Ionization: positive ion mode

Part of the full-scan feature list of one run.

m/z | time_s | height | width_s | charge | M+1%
733.536 | 1045 | 7.1e0 | 4 | - | -
634.631 | 1046 | 3.6e1 | 6 | - | -
621.622 | 1046 | 2.4e1 | 6 | - | -
339.347 | 1046 | 2.1e1 | 9 | - | -
526.413 | 1046 | 8.1e0 | 4 | - | -
149.930 | 1046 | 7.1e0 | 4 | - | -
604.577 | 1046 | 3.4e1 | 4 | - | -
534.500 | 1046 | 2.5e1 | 7 | - | -
692.700 | 1046 | 1.7e1 | 6 | - | -
635.652 | 1046 | 1.7e1 | 5 | - | -
716.667 | 1046 | 1.5e1 | 4 | - | -
518.467 | 1046 | 1.4e1 | 6 | - | -
124.086 | 1046 | 1.3e1 | 6 | - | -
607.597 | 1047 | 3.1e1 | 14 | - | -
536.521 | 1047 | 2.5e1 | 5 | - | -
443.337 | 1047 | 2.3e1 | 7 | - | -
640.560 | 1047 | 1.6e1 | 4 | - | -
572.515 | 1047 | 1.4e1 | 5 | - | -
681.729 | 1047 | 7.6e0 | 5 | - | -
540.561 | 1047 | 3.0e1 | 7 | - | -
706.696 | 1047 | 1.9e1 | 5 | - | -
393.293 | 1048 | 1.2e1 | 4 | - | -
147.932 | 1048 | 9.1e0 | 4 | - | -
650.665 | 1048 | 3.5e1 | 3 | - | -
662.639 | 1048 | 3.0e1 | 5 | - | -
486.495 | 1048 | 8.1e0 | 7 | - | -
582.587 | 1049 | 3.3e1 | 6 | - | -
616.576 | 1049 | 3.1e1 | 8 | - | -
630.598 | 1049 | 3.0e1 | 10 | - | -
549.519 | 1049 | 1.9e1 | 8 | - | -
620.619 | 1050 | 4.0e1 | 15 | - | -
273.170 | 1050 | 3.8e1 | 3 | - | -
508.502 | 1050 | 1.4e1 | 5 | - | -
722.658 | 1050 | 1.2e1 | 5 | - | -
105.954 | 1050 | 1.1e1 | 7 | - | -
407.325 | 1050 | 1.0e1 | 4 | - | -
538.536 | 1050 | 3.7e1 | 7 | - | -
112.088 | 1050 | 1.7e1 | 7 | - | -
693.702 | 1050 | 1.3e1 | 5 | - | -
619.583 | 1051 | 2.6e1 | 5 | - | -
614.576 | 1051 | 1.7e1 | 4 | - | -
612.527 | 1051 | 1.4e1 | 4 | - | -
507.482 | 1051 | 1.1e1 | 6 | - | -
668.625 | 1051 | 1.9e1 | 4 | - | -
540.549 | 1052 | 3.5e1 | 4 | - | -
565.555 | 1052 | 2.6e1 | 6 | - | -
567.576 | 1052 | 2.4e1 | 6 | - | -
443.344 | 1052 | 1.6e1 | 4 | - | -
669.589 | 1052 | 1.2e1 | 4 | - | -
646.626 | 1052 | 3.6e1 | 5 | - | -
522.498 | 1052 | 2.8e1 | 6 | - | -
658.615 | 1052 | 2.5e1 | 4 | - | -
617.570 | 1052 | 1.9e1 | 4 | - | -
645.619 | 1052 | 1.8e1 | 6 | - | -
413.274 | 1053 | 2.6e1 | 10 | - | -
492.464 | 1053 | 1.2e1 | 4 | - | -
495.463 | 1053 | 1.1e1 | 5 | - | -
259.153 | 1053 | 9.1e0 | 4 | - | -
173.086 | 1053 | 8.1e0 | 4 | - | -
754.691 | 1053 | 6.1e0 | 5 | - | -
582.605 | 1053 | 3.4e1 | 8 | - | -
563.531 | 1053 | 2.3e1 | 7 | - | -
526.537 | 1053 | 2.1e1 | 3 | - | -
522.516 | 1053 | 2.0e1 | 5 | - | -
234.967 | 1053 | 1.0e1 | 5 | - | -
157.087 | 1053 | 9.1e0 | 8 | - | -
391.292 | 1054 | 1.0e1 | 7 | - | -
656.600 | 1054 | 1.9e1 | 4 | - | -
524.519 | 1055 | 2.7e1 | 4 | - | -
215.130 | 1055 | 2.1e1 | 10 | - | -
601.551 | 1055 | 2.2e1 | 3 | - | -
651.664 | 1055 | 1.8e1 | 8 | - | -
100.115 | 1056 | 1.6e1 | 4 | - | -
610.634 | 1056 | 3.2e1 | 6 | - | -
326.884 | 1056 | 2.7e1 | 9 | - | -
581.600 | 1056 | 1.9e1 | 3 | - | -
528.515 | 1056 | 1.1e1 | 4 | - | -
484.487 | 1056 | 9.1e0 | 9 | - | -
129.991 | 1057 | 3.4e1 | 15 | - | -
701.652 | 1057 | 1.5e1 | 5 | - | -
714.674 | 1057 | 1.2e1 | 6 | - | -
527.546 | 1057 | 1.0e1 | 4 | - | -
145.990 | 1057 | 3.0e1 | 9 | - | -
540.556 | 1057 | 2.7e1 | 5 | - | -
702.700 | 1057 | 2.5e1 | 4 | - | -
556.577 | 1057 | 1.6e1 | 4 | - | -
554.573 | 1058 | 2.8e1 | 5 | - | -
401.941 | 1058 | 2.4e1 | 4 | - | -
666.827 | 1058 | 1.5e1 | 4 | - | -
650.646 | 1058 | 3.6e1 | 6 | - | -
590.566 | 1058 | 3.5e1 | 3 | - | -
469.927 | 1058 | 3.4e1 | 7 | - | -
550.529 | 1058 | 3.2e1 | 12 | - | -
630.590 | 1058 | 2.8e1 | 7 | - | -
640.596 | 1058 | 2.4e1 | 4 | - | -
548.514 | 1058 | 2.2e1 | 8 | - | -
365.883 | 1058 | 1.0e1 | 5 | - | -
1145.709 | 1058 | 6.1e0 | 4 | - | -
664.658 | 1059 | 3.3e1 | 6 | - | -
656.613 | 1059 | 2.2e1 | 10 | - | -
